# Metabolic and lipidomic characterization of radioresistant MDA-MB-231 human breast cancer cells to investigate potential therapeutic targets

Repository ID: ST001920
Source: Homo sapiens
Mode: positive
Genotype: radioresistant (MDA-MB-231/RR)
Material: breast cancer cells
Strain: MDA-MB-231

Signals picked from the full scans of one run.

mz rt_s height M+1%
531.8 30 1.7e4 -
766.3 30 1.7e4 -
687.8 30 1.6e4 -
799.3 30 2.3e4 -
623.2 30 2.1e4 -
783.6 30 2.0e4 -
537.1 30 2.0e4 -
607.7 30 1.8e4 -
504.7 30 1.8e4 -
763.1 30 1.7e4 77
776.6 31 2.8e4 -
704.5 31 2.5e4 46
790.4 31 2.5e4 -
627.4 31 2.3e4 -
832.4 31 2.1e4 -
677.3 31 1.9e4 -
642.5 31 1.9e4 -
986.6 31 1.7e4 -
756.7 31 1.6e4 -
718.6 31 2.3e4 -
600.7 31 1.8e4 -
622.9 31 1.7e4 -
563.3 31 3.6e4 -
897.1 31 2.2e4 -
821.9 31 2.0e4 -
911.5 31 2.0e4 -
480.6 31 2.0e4 -
730.5 31 1.9e4 -
959.6 31 1.8e4 -
1033.8 31 1.6e4 -
734.5 31 3.0e4 -
782.5 31 2.8e4 -
703.5 31 2.7e4 -
812.6 31 2.4e4 -
508.9 31 2.1e4 -
833.6 31 2.0e4 -
630.9 31 1.8e4 -
1071.1 31 1.8e4 -
1083.8 31 1.8e4 -
811.8 31 2.1e4 -
